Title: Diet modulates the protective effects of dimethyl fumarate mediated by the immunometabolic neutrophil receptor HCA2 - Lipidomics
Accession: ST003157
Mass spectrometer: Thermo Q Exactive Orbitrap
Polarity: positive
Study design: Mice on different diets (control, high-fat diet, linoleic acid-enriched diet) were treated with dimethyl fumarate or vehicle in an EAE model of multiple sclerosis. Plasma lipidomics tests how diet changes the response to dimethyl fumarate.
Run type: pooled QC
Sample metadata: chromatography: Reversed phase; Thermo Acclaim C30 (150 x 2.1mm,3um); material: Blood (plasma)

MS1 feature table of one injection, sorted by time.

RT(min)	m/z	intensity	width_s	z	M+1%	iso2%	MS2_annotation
17.63	467.408	3.6e7	9	1	31	6	C29H55O4+
17.63	439.377	1.1e7	9	1	31	5	C27H52O5 [M+H-H2O]+
17.63	705.541	8.4e6	11	1	44	13
17.69	1382.162	7.9e6	8	1	94	44
17.71	710.628	1.6e7	10	1	51	-	TG 40:1, C43H80O6 [M+NH4]+
17.71	715.583	1.6e7	11	1	47	12	C43H80O6 [M+Na]+
17.87	741.600	1.6e7	9	1	50	13
17.87	736.645	1.2e7	9	1	50	14
18.00	672.627	1.1e7	9	1	47	11
18.40	817.610	1.3e7	9	1	61	18
18.40	812.656	5.9e6	9	1	60	17
18.40	795.629	4.7e6	9	1	61	19
18.66	467.408	1.7e7	9	1	29	6	C29H55O4+
18.70	712.643	1.5e8	11	1	49	13	TG 40:0, C43H82O6 [M+NH4]+
18.70	717.598	9.7e7	13	1	48	13	C43H82O6 [M+Na]+
18.70	738.658	9.6e7	11	1	51	14
18.70	743.613	6.1e7	11	1	49	13
18.70	495.439	4.0e7	11	1	35	6
18.70	1412.208	3.5e7	11	1	94	49
18.70	1438.223	3.1e7	11	1	99	51
18.70	521.455	2.7e7	11	1	37	6	C33H62O5 [M+H-H2O]+
18.70	439.377	1.1e7	8	1	32	5	C27H52O5 [M+H-H2O]+
18.70	1464.239	8.8e6	8	1	84	45
18.70	733.572	5.6e6	13	1	51	17
18.70	1407.253	4.5e6	7	1	90	47
18.84	764.674	1.8e7	10	1	53	15
18.84	769.629	1.7e7	10	1	53	15
18.90	942.753	1.1e7	12	1	70	23	TG 58:11, C61H96O6 [M+NH4]+
18.90	992.769	9.3e6	10	1	73	27	C65H98O6 [M+NH4]+
18.90	947.708	8.3e6	12	1	69	24
18.90	997.724	7.4e6	10	1	73	28
19.01	816.707	2.1e7	8	1	56	17
19.01	821.662	1.9e7	10	1	57	17
19.17	968.769	2.7e7	10	1	68	25	TG 60:12, C63H98O6 [M+NH4]+
19.17	973.724	2.1e7	10	1	68	24
19.17	918.754	1.8e7	20	1	65	-
19.30	923.709	1.4e7	18	1	65	22
19.39	899.708	2.4e7	19	1	64	22
19.41	894.753	4.6e7	20	1	65	-
19.44	944.768	1.5e8	13	1	68	24	TG 58:10, C61H98O6 [M+NH4]+
19.44	949.723	8.5e7	11	1	66	23
19.44	965.696	8.1e6	11	1	68	31
19.51	999.738	6.2e6	15	1	62	-
19.55	766.690	1.4e8	10	1	52	15	TG 44:1, C47H88O6 [M+NH4]+
19.55	771.645	6.0e7	10	1	51	14	C47H88O6 [M+Na]+
19.55	549.486	1.9e7	10	1	39	7	C35H66O5 [M+H-H2O]+
19.55	521.455	1.7e7	11	1	38	-	C33H62O5 [M+H-H2O]+
19.55	868.737	1.5e7	14	1	64	-
19.55	994.783	1.4e7	14	1	75	-
19.55	873.692	5.7e6	30	1	61	-
19.58	740.675	1.3e8	10	1	50	14
19.58	745.630	6.8e7	10	1	48	12
19.58	523.471	2.3e7	10	1	38	7
19.58	495.439	2.1e7	11	1	38	6
19.58	1494.286	2.0e7	8	1	101	54
19.58	467.408	1.7e7	10	1	29	6	C29H55O4+
19.58	1468.271	1.6e7	8	1	94	50
19.58	1520.302	1.1e7	10	1	105	55
19.65	1546.317	5.3e6	10	1	107	54
19.67	920.769	1.3e8	13	1	66	21
19.67	818.721	6.6e7	10	1	55	17
19.67	925.723	5.2e7	13	1	67	22
19.67	792.706	4.8e7	15	1	54	17
19.67	823.676	2.8e7	12	1	58	16
19.67	797.661	2.4e7	13	1	50	15
19.72	970.784	5.4e7	16	1	74	-	C63H104NO6+
19.72	975.739	2.4e7	16	1	68	-
19.80	844.738	4.2e7	16	1	59	19	TG 50:4, C53H94O6 [M+NH4]+
19.80	849.693	2.0e7	11	1	59	19
19.82	875.709	3.4e7	27	1	63	-	C55H96NaO6+
19.90	896.769	4.1e8	13	1	63	21
19.90	901.723	1.4e8	13	1	62	21
19.90	599.502	2.6e7	13	1	48	-
19.90	1780.457	1.8e7	13	1	121	82
19.90	879.743	9.4e6	10	1	63	19
19.90	917.697	8.0e6	13	1	59	25
19.90	1754.442	5.5e6	15	1	115	-
19.98	996.799	1.0e7	15	1	75	-	C65H106NO6+
19.98	1830.472	6.8e6	13	1	120	80
19.98	1804.457	6.3e6	18	1	121	-
20.03	946.784	2.1e8	13	1	66	-
20.03	920.769	1.3e8	13	1	66	-
20.03	870.754	9.5e7	24	1	64	-	TG 52:5, C55H96O6 [M+NH4]+
20.03	951.739	6.2e7	13	1	68	-
20.03	925.724	4.3e7	11	1	65	-
20.12	858.753	8.5e6	14	1	62	-	TG 51:4, C54H96O6 [M+NH4]+
20.16	998.815	1.1e7	16	1	71	-	C65H108NO6+
20.16	884.769	6.1e6	27	1	60	-
20.19	927.739	7.9e7	11	1	64	21
20.19	977.755	1.1e7	22	1	88	-
20.19	1806.469	5.7e6	24	1	130	-
20.19	1833.491	5.1e6	8	-	-	-
20.24	922.784	3.5e8	14	1	65	-
20.24	896.769	2.7e8	11	1	63	-
20.24	794.722	2.3e8	11	1	55	16
20.24	820.738	1.9e8	11	1	55	18	TG 48:2, C51H94O6 [M+NH4]+
20.24	799.677	5.8e7	11	1	54	16
20.24	972.800	5.8e7	11	1	70	-	C63H106NO6+
20.24	825.693	3.9e7	11	1	59	17
20.24	521.456	2.8e7	11	1	39	-	C33H62O5 [M+H-H2O]+
20.24	495.440	2.5e7	11	1	36	6
20.24	577.518	1.9e7	11	1	39	-
20.24	1576.365	1.4e7	9	1	104	55
20.24	1704.427	1.2e7	9	1	137	-
20.24	1551.353	1.1e7	7	-	-	-
20.24	1678.411	1.1e7	9	1	108	100
20.24	1730.441	6.7e6	9	1	126	-
20.24	623.502	5.4e6	11	1	41	-
20.24	1653.398	4.9e6	9	-	-	-
20.24	905.758	4.8e6	9	1	61	-	C59H100O6 [M+H]+
20.24	1597.426	4.6e6	11	1	120	61
20.26	768.707	1.2e8	9	1	50	14
20.26	773.662	3.0e7	9	1	51	15
20.26	549.487	2.1e7	14	1	40	-	C35H65O4+
20.26	523.472	1.5e7	11	1	40	7
20.26	551.503	1.2e7	7	1	36	-
20.26	1602.381	1.1e7	11	1	105	58
20.26	1628.397	1.1e7	12	1	111	63
20.26	1572.414	4.8e6	9	1	71	29
20.31	846.754	2.8e8	12	1	58	19	TG 50:3, C53H96O6 [M+NH4]+
20.31	851.709	6.4e7	10	1	59	17
20.31	573.487	1.6e7	12	1	39	-
20.31	1654.410	1.1e7	12	1	117	66
20.31	547.471	1.0e7	12	1	41	-
20.31	1757.459	6.8e6	15	-	-	-
20.35	1706.439	1.2e7	17	1	125	78
20.35	1701.488	7.3e6	11	1	121	68
20.35	1675.470	4.7e6	15	1	139	58
20.40	872.770	1.1e9	11	1	61	19
20.40	898.785	1.0e9	11	1	62	21	TG 54:5, C57H100O6 [M+NH4]+
20.40	948.800	1.4e8	14	1	69	-
20.40	877.724	1.4e8	14	1	63	18
20.40	903.739	1.3e8	16	1	61	-
20.40	575.502	6.7e7	14	1	38	-	C37H67O4+
20.40	599.502	5.9e7	11	1	41	-
20.40	601.518	5.4e7	14	1	48	-
20.40	1758.474	3.7e7	11	1	121	67
20.40	974.813	2.8e7	28	1	70	-
20.40	1732.459	2.6e7	11	1	122	83
20.40	855.744	2.3e7	11	1	58	15	C55H98O6 [M+H]+
20.40	1753.520	2.2e7	11	1	122	80
20.40	1727.504	1.8e7	11	1	121	77
20.40	881.759	1.8e7	11	1	63	-
20.40	1784.487	1.7e7	14	1	114	72
20.40	1779.533	1.3e7	11	-	-	-
20.40	893.699	5.9e6	14	1	54	22
20.40	910.783	5.2e6	19	1	65	-
20.40	939.811	4.7e6	15	1	86	-
20.44	953.755	2.2e7	16	1	66	-
20.44	1808.489	7.5e6	14	1	108	-
20.44	1782.466	5.5e6	22	1	133	-
20.49	808.738	6.8e6	14	1	55	-
20.53	860.770	3.0e7	14	1	61	19	TG 51:3, C54H98O6 [M+NH4]+
20.53	1000.831	1.1e7	17	1	69	-	TG 62:10, C65H106O6 [M+NH4]+
20.53	979.769	4.8e6	33	1	70	-
20.58	929.755	7.2e7	14	1	64	-
20.58	886.785	1.8e7	17	1	63	-	TG 53:4, C56H100O6 [M+NH4]+
20.58	955.770	1.4e7	19	1	64	-
20.58	865.726	9.1e6	11	1	58	-
20.58	1810.502	7.1e6	22	1	120	83
20.58	1836.518	5.7e6	17	1	102	67
20.58	891.741	5.1e6	14	1	69	-
20.63	924.800	2.3e8	19	1	64	-	TG 56:6, C59H102O6 [M+NH4]+
20.63	625.518	4.7e6	14	1	46	-
20.67	834.753	6.0e7	11	1	51	15
20.67	1665.488	2.0e7	8	1	109	64
20.67	1661.543	1.5e7	8	-	-	-
20.67	1761.489	7.6e6	11	-	-	-
20.67	1735.478	7.5e6	8	-	-	-
20.67	1730.523	5.3e6	8	-	-	-
20.67	1716.507	4.8e6	8	1	128	-
20.72	848.770	6.2e8	14	1	59	19	TG 50:2, C53H98O6 [M+NH4]+
20.72	829.798	3.5e8	11	1	57	16
20.72	822.754	3.0e8	11	1	56	17	TG 48:1, C51H96O6 [M+NH4]+
20.72	950.816	1.1e8	17	1	66	-
20.72	853.725	8.5e7	14	1	60	17
20.72	549.487	6.4e7	11	1	40	-	C35H65O4+
20.72	570.547	6.0e7	11	1	40	9
20.72	603.534	5.4e7	16	1	42	10	C39H72O5 [M+H-H2O]+
20.72	523.471	3.9e7	11	1	32	5
20.72	827.709	3.1e7	11	1	56	20
20.72	1679.504	2.2e7	14	1	104	59
20.72	976.831	2.1e7	19	1	62	-
20.72	828.792	2.1e7	11	-	-	-
20.72	1684.460	1.9e7	14	1	112	-
20.72	1658.444	1.1e7	14	1	113	-
20.72	1653.489	9.8e6	8	1	132	65
20.72	1687.561	9.7e6	8	1	62	-
20.72	1691.503	9.5e6	14	1	108	65
20.72	801.693	7.8e6	16	1	51	17
20.72	912.799	7.7e6	19	1	62	-	TG 55:5, C58H102O6 [M+NH4]+
20.72	1782.553	6.8e6	14	1	169	-
20.72	1628.476	5.1e6	8	-	-	-
20.72	1755.535	4.9e6	14	1	104	-
20.77	874.786	2.1e9	14	1	61	20
20.77	900.800	9.4e8	14	1	65	22
20.77	601.518	1.4e8	11	1	44	-
20.77	575.503	1.3e8	11	1	42	-	C37H67O4+
20.77	577.518	1.1e8	11	1	42	9
20.77	796.738	6.2e7	11	1	57	17	TG 46:0, C49H94O6 [M+NH4]+
20.77	1731.535	6.1e7	11	1	121	72
20.77	1736.489	5.5e7	19	1	110	70
20.77	1757.550	3.7e7	14	1	131	80
20.77	1705.520	3.6e7	11	1	116	72
20.77	1762.504	3.3e7	14	1	112	72
20.77	1710.474	3.2e7	11	1	120	74
20.77	551.503	2.0e7	16	1	40	6	C35H67O4+
20.77	857.759	1.5e7	14	1	59	25
20.77	947.725	6.0e6	14	1	42	-
20.77	884.779	5.3e6	14	-	-	-
20.77	916.809	5.0e6	14	1	59	-
20.81	879.740	1.6e8	17	1	61	18	C55H100O6 [M+Na]+
20.81	1788.519	1.2e7	17	1	105	68
20.81	895.716	5.2e6	17	1	70	30
20.86	905.755	8.7e7	19	1	64	-
20.90	926.815	2.0e8	22	1	65	-
20.90	688.602	9.2e6	11	1	51	-	CE 20:5, C47H74O2 [M+NH4]+
20.95	862.786	4.4e7	13	1	60	19
20.95	931.771	4.4e7	13	1	65	-
20.95	888.801	3.6e7	13	1	62	-	TG 53:3, C56H102O6 [M+NH4]+
20.95	836.770	1.6e7	13	1	58	-
20.95	867.741	1.1e7	11	1	56	20
20.95	893.757	1.1e7	11	1	63	-
20.95	810.754	5.1e6	13	1	55	20
20.95	693.558	4.8e6	11	-	-	-
20.99	952.831	7.1e7	16	1	70	-	TG 58:6, C61H106O6 [M+NH4]+
20.99	978.847	1.7e7	16	1	71	-	TG 60:7, C63H108O6 [M+NH4]+
20.99	957.787	1.5e7	13	1	71	-
20.99	914.816	1.2e7	16	1	69	-	TG 55:4, C58H104O6 [M+NH4]+
21.03	714.618	3.9e8	11	1	55	15	CE 22:6, C49H76O2 [M+NH4]+
21.03	719.573	1.2e8	11	1	51	-
21.03	1283.140	1.1e7	8	1	68	38
21.03	1604.356	8.4e6	11	1	104	61
21.03	1161.035	6.2e6	8	-	-	-
21.03	698.596	5.5e6	8	-	-	-
21.08	876.802	2.2e9	13	1	60	20	TG 52:2, C55H102O6 [M+NH4]+
21.08	902.816	7.8e8	13	1	63	21	TG 54:3, C57H104O6 [M+NH4]+
21.08	577.519	2.8e8	13	1	41	9	C37H69O4+
21.08	881.756	2.2e8	13	1	60	20	C55H102O6 [M+Na]+
21.08	603.534	1.9e8	11	1	42	9
21.08	907.771	1.0e8	13	1	62	24
21.08	1740.523	4.7e7	13	1	122	74
21.08	1735.568	4.2e7	16	1	118	-
21.08	1766.538	2.4e7	13	-	-	-
21.08	1761.583	2.0e7	16	-	-	-
21.08	1578.340	1.6e7	11	1	118	67
21.08	1573.385	1.3e7	11	1	111	-
21.08	859.775	8.9e6	8	1	61	25
21.08	949.744	5.8e6	13	1	48	-
21.08	1552.325	5.4e6	11	1	93	-
21.08	918.830	5.3e6	22	1	37	-
21.12	850.786	5.9e8	11	1	59	18
21.12	928.831	1.4e8	14	1	66	-	TG 56:4, C59H106O6 [M+NH4]+
21.12	855.741	6.1e7	11	1	55	20
21.12	824.770	6.0e7	14	1	60	19
21.12	551.503	3.8e7	11	1	41	-
21.12	1714.507	2.5e7	8	-	-	-
21.12	829.725	8.5e6	16	1	53	-
21.12	629.550	7.9e6	14	1	41	-
21.12	1792.551	7.7e6	13	-	-	-
21.17	954.847	2.7e7	17	1	64	-	TG 58:5, C61H108O6 [M+NH4]+
21.17	664.603	2.1e7	11	-	-	-	CE 18:3, C45H74O2 [M+NH4]+
21.17	933.786	1.8e7	14	1	63	-
21.17	669.558	1.2e7	11	-	-	-
21.17	1311.170	8.5e6	16	-	-	-
21.17	1529.329	8.4e6	11	-	-	-
21.22	1337.187	3.0e7	8	1	95	49
21.22	980.859	5.2e6	30	1	70	-
21.26	690.619	1.2e9	11	1	52	14	CE 20:4, C47H76O2 [M+NH4]+
21.26	1363.205	9.0e8	11	1	103	53
21.26	369.351	8.8e8	11	1	29	4
21.26	695.573	3.4e8	14	1	53	13
21.26	1368.157	9.3e7	14	1	101	54
21.26	673.592	3.8e7	11	1	59	17
21.26	890.817	3.5e7	11	1	66	22	TG 53:2, C56H104O6 [M+NH4]+
21.26	2037.792	2.9e7	8	-	-	-
21.26	2040.738	1.8e7	14	1	147	-
21.26	1042.939	1.7e7	11	-	-	-
21.26	864.801	1.5e7	11	1	74	18	TG 51:1, C54H102O6 [M+NH4]+
21.26	916.831	1.1e7	16	1	66	-	C58H110NO6+
21.26	2043.752	1.0e7	11	-	-	-
21.26	287.273	5.3e6	11	-	-	-	C21H35+
21.26	895.771	4.9e6	11	1	59	20
21.31	838.786	5.7e6	14	1	59	-	TG 49:0, C52H100O6 [M+NH4]+
21.35	716.634	7.8e7	13	1	54	-	CE 22:5, C49H78O2 [M+NH4]+
21.35	1389.218	3.4e7	11	1	107	59
21.35	1582.372	4.9e6	8	-	-	-
21.40	904.833	2.9e8	11	1	62	20
21.40	878.817	1.9e8	11	1	61	20	TG 52:1, C55H104O6 [M+NH4]+
21.40	930.848	1.1e8	13	1	64	22
21.40	909.787	4.8e7	11	1	60	22
21.40	721.589	3.6e7	11	1	52	13
21.40	883.772	3.4e7	8	1	62	20
21.40	605.550	2.5e7	11	1	44	10
21.40	704.634	2.0e7	11	-	-	-
21.40	935.803	1.7e7	11	1	65	23
21.40	383.367	1.4e7	11	1	33	-
21.40	631.566	1.1e7	11	1	49	13	C41H75O4+
21.40	709.589	1.0e7	8	1	55	-
21.45	852.801	3.4e7	11	1	56	19
21.45	1313.187	1.9e7	11	1	108	-
21.45	1339.201	1.8e7	8	1	107	-
21.45	956.863	1.6e7	19	1	69	-
21.45	579.534	1.1e7	11	1	50	-	C37H71O4+
21.45	1327.201	7.9e6	11	-	-	-
21.45	675.607	6.4e6	16	1	53	-
21.45	857.757	5.6e6	11	-	-	-
21.45	1344.156	4.7e6	11	1	115	-
21.49	1289.188	2.4e8	8	1	96	49
21.49	1937.769	3.8e7	8	1	143	105
21.49	1943.726	1.7e7	11	1	75	39
21.49	1272.159	7.0e6	8	1	87	40
21.49	397.382	6.6e6	14	1	39	-
21.53	369.351	8.6e8	11	1	30	4	C27H45+
21.53	666.618	8.3e8	11	1	49	12	CE 18:2, C45H76O2 [M+NH4]+
21.53	1315.204	8.0e8	11	1	98	49	C90H156NO4+
21.53	671.572	1.9e8	14	1	49	13
21.53	1320.156	7.8e7	14	1	104	49
21.53	1017.935	5.8e7	11	1	73	32
21.53	1963.785	5.7e7	11	1	147	-
21.53	1911.754	2.6e7	11	1	138	107
21.53	1968.736	2.1e7	14	1	146	-
21.53	1237.155	1.3e7	11	1	81	43
21.53	1298.177	1.2e7	11	1	108	61	C90H153O4+
21.53	718.645	1.2e7	22	1	53	15
21.53	649.591	1.1e7	11	1	54	-
21.53	287.273	5.3e6	11	-	-	-
21.58	1341.217	1.3e8	11	1	104	52
21.58	692.633	1.2e8	11	1	51	13
21.58	1989.797	8.4e6	11	1	138	109
21.58	1994.753	6.7e6	14	1	150	105
21.58	918.847	5.6e6	16	1	71	-
21.58	892.831	5.1e6	11	1	62	-
21.63	697.588	5.0e7	14	1	51	14
21.63	1346.171	2.5e7	11	1	103	53
21.63	1329.218	2.3e7	14	1	96	-
21.63	1368.236	1.7e7	16	1	54	18
21.63	383.366	1.2e7	11	1	32	-
21.63	862.821	7.3e6	11	1	66	-	C55H108NO5+
21.63	1355.234	6.0e6	8	1	95	60
21.63	565.555	5.9e6	11	1	37	-
21.63	888.837	4.9e6	8	-	-	-	C57H110NO5+
21.67	906.849	2.8e7	14	1	66	24
21.67	932.864	2.4e7	14	1	65	23
21.67	1304.208	1.0e7	11	-	-	-
21.67	685.589	6.2e6	11	1	50	-
21.67	1334.174	6.2e6	11	1	110	-
21.67	1308.160	5.1e6	11	1	91	65
21.72	958.880	2.0e7	11	1	68	-	TG 58:3, C61H112O6 [M+NH4]+
21.72	880.833	1.0e7	14	1	61	19	TG 52:0, C55H106O6 [M+NH4]+
21.72	937.820	5.5e6	14	1	59	-
21.72	911.804	5.4e6	11	1	65	-
21.72	963.836	4.9e6	11	1	64	-
21.81	1338.274	1.7e7	8	1	96	46
21.81	984.896	5.3e6	16	1	73	-
21.85	1319.236	4.7e8	10	1	99	50
21.85	1326.277	2.6e8	10	1	96	48
21.85	668.634	1.6e8	13	1	51	12	CE 18:1, C45H78O2 [M+NH4]+
21.85	1977.891	7.3e7	8	1	77	40
21.85	1324.189	6.9e7	13	1	102	47
21.85	1969.833	6.7e7	8	1	144	107
21.85	675.677	4.7e7	10	1	49	-
21.85	1331.231	4.6e7	10	1	99	48
21.85	1019.952	4.5e7	13	1	80	29
21.85	1974.785	3.2e7	10	1	146	-
21.85	1981.828	2.7e7	10	-	-	-
21.85	1983.830	2.4e7	8	-	-	-
21.85	1302.209	2.0e7	10	1	106	-
21.85	680.632	1.9e7	13	1	45	14
21.85	1325.271	1.6e7	10	-	-	-
21.85	1310.257	1.1e7	8	1	53	21
21.85	1346.249	5.8e6	10	1	48	17
21.85	2626.390	4.8e6	8	-	-	-
21.90	369.351	4.1e8	13	1	30	4	C27H45+
21.90	673.589	4.6e7	13	1	49	13
21.90	1951.873	2.4e7	8	1	76	39
21.90	916.868	5.2e6	13	1	59	-
21.90	864.837	5.0e6	10	1	57	-
21.90	565.555	4.6e6	13	-	-	-
21.94	1293.221	1.8e8	11	1	97	49
21.94	1267.205	5.4e7	13	1	101	47
21.94	1300.263	4.5e7	11	1	98	42
21.94	1298.175	4.1e7	11	1	94	46
21.94	1943.817	3.8e7	8	1	153	-
21.94	1917.803	3.3e7	13	1	141	105
21.94	1948.769	2.3e7	11	1	138	89
21.94	1922.755	2.0e7	19	1	148	93
21.94	642.618	1.7e7	11	1	44	9
21.94	1276.193	1.5e7	11	1	91	47
21.94	1955.812	1.1e7	11	1	137	100
21.94	1305.218	1.1e7	13	1	78	83
21.94	1250.178	1.0e7	8	1	97	47
21.94	890.853	6.9e6	13	1	56	-
21.94	1929.797	4.9e6	11	1	136	107
21.99	1272.161	1.9e7	11	1	96	43
21.99	1891.788	1.4e7	11	1	145	99
21.99	1896.742	1.2e7	11	1	136	102
21.99	960.896	8.2e6	14	1	79	27	TG 58:2, C61H114O6 [M+NH4]+
21.99	986.912	8.1e6	11	1	74	-
21.99	934.880	7.9e6	11	1	67	23
21.99	908.865	5.3e6	14	1	61	19	TG 54:0, C57H110O6 [M+NH4]+
22.31	1328.229	9.4e6	8	1	94	46
